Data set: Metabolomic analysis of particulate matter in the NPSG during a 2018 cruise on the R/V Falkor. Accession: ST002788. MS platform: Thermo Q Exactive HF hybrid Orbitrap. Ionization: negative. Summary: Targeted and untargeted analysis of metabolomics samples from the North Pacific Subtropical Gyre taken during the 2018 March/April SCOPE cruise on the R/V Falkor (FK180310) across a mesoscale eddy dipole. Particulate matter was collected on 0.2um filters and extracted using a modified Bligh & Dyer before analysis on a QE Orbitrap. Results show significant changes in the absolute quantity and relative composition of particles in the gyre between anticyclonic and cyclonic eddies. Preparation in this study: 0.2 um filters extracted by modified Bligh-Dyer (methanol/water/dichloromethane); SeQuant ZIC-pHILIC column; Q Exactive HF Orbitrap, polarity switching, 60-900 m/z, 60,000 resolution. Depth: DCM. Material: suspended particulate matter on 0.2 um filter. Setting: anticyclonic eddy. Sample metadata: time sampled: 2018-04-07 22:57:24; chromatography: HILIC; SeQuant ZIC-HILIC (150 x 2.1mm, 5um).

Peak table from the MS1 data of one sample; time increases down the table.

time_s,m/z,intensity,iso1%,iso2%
5,75.008,5.6e5,-,-
5,99.925,5.5e5,-,-
5,137.035,5.1e5,-,-
5,74.023,5.0e5,-,-
5,96.008,4.4e5,-,-
5,114.018,4.3e5,-,-
5,72.992,4.1e5,-,-
5,72.008,2.7e5,-,-
5,173.082,2.6e5,-,-
5,183.067,2.5e5,-,-
5,128.033,2.3e5,-,-
8,117.018,3.4e5,-,-
8,134.972,2.6e5,-,-
9,60.869,2.8e5,-,-
9,417.862,1.7e5,-,-
10,194.905,4.4e5,-,-
10,60.974,1.5e5,-,-
10,182.931,1.0e5,-,-
11,250.921,1.2e5,-,-
11,227.092,1.0e5,-,-
12,227.380,2.1e5,-,-
12,185.975,1.9e5,-,-
12,61.005,1.3e5,-,-
12,331.176,1.3e5,-,-
12,83.049,1.2e5,-,-
13,96.969,1.0e5,-,-
14,60.870,4.5e5,-,-
14,124.001,2.5e5,-,-
14,227.201,8.3e4,-,-
15,257.103,1.4e5,-,-
15,103.039,9.8e4,-,-
15,168.004,9.1e4,-,-
16,60.967,5.7e5,-,-
16,124.998,9.8e4,-,-
16,169.086,8.8e4,-,-
16,205.159,7.9e4,-,-
17,61.001,6.0e5,-,-
17,129.055,3.8e5,-,-
17,654.787,1.6e5,-,-
17,200.173,1.3e5,-,-
17,199.097,9.7e4,-,-
18,60.870,4.3e5,-,-
19,163.062,5.8e5,-,-
19,148.051,5.8e5,-,-
19,150.066,5.3e5,-,-
19,134.035,5.3e5,-,-
19,136.051,5.1e5,-,-
19,122.035,4.8e5,-,-
19,107.024,4.3e5,-,-
19,131.035,4.3e5,-,-
19,171.067,4.3e5,-,-
19,95.024,4.2e5,-,-
19,186.078,3.3e5,-,-
19,100.039,2.8e5,-,-
19,144.056,2.7e5,-,-
19,108.056,2.6e5,-,-
19,96.056,2.3e5,-,-
19,108.019,1.9e5,-,-
19,173.082,1.9e5,-,-
19,227.377,1.8e5,-,-
19,191.093,1.3e5,-,-
20,61.027,2.5e5,-,-
20,227.092,1.2e5,-,-
20,287.114,9.9e4,-,-
20,802.741,9.5e4,-,-
21,315.146,9.6e4,-,-
21,590.815,9.2e4,-,-
22,172.957,9.5e4,-,-
23,114.935,4.8e5,-,-
23,293.176,1.3e5,-,-
24,347.171,1.9e5,-,-
24,336.890,1.3e5,-,-
24,169.086,1.1e5,-,-
24,182.931,1.0e5,-,-
25,273.098,1.4e5,-,-
25,213.073,1.2e5,-,-
27,60.870,4.2e5,-,-
28,61.027,2.3e5,-,-
29,335.172,1.5e5,-,-
29,378.887,1.1e5,-,-
29,375.203,1.1e5,-,-
30,315.145,1.1e5,-,-
30,210.059,8.6e4,-,-
30,157.015,6.9e4,-,-
31,162.066,2.3e5,-,-
31,227.373,2.1e5,-,-
31,61.009,1.3e5,-,-
31,127.075,1.2e5,-,-
31,121.051,4.2e5,-,-
31,120.056,4.1e5,-,-
31,118.040,3.2e5,-,-
31,168.004,1.2e5,-,-
32,336.328,1.4e5,-,-
32,121.028,1.2e5,-,-
32,373.187,1.0e5,-,-
33,613.800,1.9e5,-,-
33,301.166,1.1e5,-,-
34,61.016,5.2e5,-,-
34,227.367,1.9e5,-,-
34,124.971,1.0e5,-,-
34,278.133,8.1e4,-,-
35,96.056,1.4e5,-,-
35,111.044,1.1e5,-,-
36,336.889,1.4e5,-,-
36,243.087,1.1e5,-,-
37,82.029,3.9e5,-,-
37,117.091,1.1e5,-,-
37,157.086,9.3e4,-,-
38,144.056,1.3e5,-,-
38,205.159,1.0e5,-,-
38,116.959,1.0e5,-,-
38,189.113,8.8e4,-,-
39,121.051,3.6e5,-,-
39,60.974,1.7e5,-,-
39,60.979,1.2e5,-,-
39,89.023,1.1e5,-,-
40,146.071,2.0e5,-,-
40,312.903,1.4e5,-,-
40,311.169,1.2e5,-,-
40,418.866,9.6e4,-,-
41,229.144,1.3e5,-,-
42,61.010,1.7e5,-,-
43,224.906,1.4e5,-,-
43,182.931,1.1e5,-,-
45,114.935,5.1e5,-,-
45,83.049,1.2e5,-,-
45,245.139,9.5e4,-,-
46,61.036,2.5e5,-,-
47,117.055,1.2e5,-,-
48,103.039,1.5e5,-,-
48,441.864,9.1e4,-,-
48,182.964,8.3e4,-,-
49,122.035,1.6e5,-,-
49,162.066,1.4e5,-,-
50,305.124,1.2e5,-,-
50,114.935,4.0e5,-,-
50,61.027,2.8e5,-,-
50,257.140,1.3e5,-,-
50,356.885,1.1e5,-,-
51,61.010,2.1e5,-,-
52,99.019,1.3e5,-,-
52,243.087,1.2e5,-,-
53,246.930,2.5e5,-,-
53,111.044,1.1e5,-,-
54,227.361,1.8e5,-,-
54,227.201,1.7e5,-,-
54,255.124,7.3e4,-,-
55,311.169,1.4e5,-,-
55,125.035,1.4e5,-,-
55,456.835,9.7e4,-,-
55,122.060,7.6e4,-,-
56,215.165,1.3e5,-,-
56,301.166,1.1e5,-,-
56,125.060,1.0e5,-,-
56,301.129,8.8e4,-,-
57,277.166,1.1e5,-,-
57,167.960,9.9e4,-,-
57,287.114,7.9e4,-,-
58,123.970,1.2e5,-,-
59,136.051,4.9e5,-,-
59,121.051,4.3e5,-,-
59,148.051,3.5e5,-,-
59,131.035,3.4e5,-,-
59,186.078,3.2e5,-,-
59,124.051,3.0e5,-,-
59,110.035,2.8e5,-,-
59,138.066,2.3e5,-,-
59,96.056,1.6e5,-,-
59,128.034,1.4e5,-,-
59,93.008,1.1e5,-,-
59,96.008,9.4e4,-,-
59,214.081,8.1e4,-,-
60,61.017,5.4e5,-,-
60,61.002,5.1e5,-,-
60,120.056,4.5e5,-,-
60,133.051,3.2e5,-,-
60,171.067,3.0e5,-,-
60,60.974,2.0e5,-,-
60,61.009,1.9e5,-,-
60,117.091,1.0e5,-,-
60,278.133,9.0e4,-,-
60,151.039,8.2e4,-,-
61,150.055,1.1e5,-,-
62,199.134,9.6e4,-,-
63,114.935,4.8e5,-,-
63,123.901,2.0e5,-,-
63,408.855,1.4e5,-,-
63,119.034,1.1e5,-,-
64,293.176,1.9e5,-,-
64,349.187,9.6e4,-,-
65,245.139,1.1e5,-,-
67,186.078,2.5e5,-,-
67,111.055,2.5e5,-,-
67,83.049,1.5e5,-,-
67,217.071,1.0e5,-,-
67,127.075,9.7e4,-,-
68,114.935,5.3e5,-,-
68,61.027,2.8e5,-,-
68,227.357,1.9e5,-,-
68,182.964,1.2e5,-,-
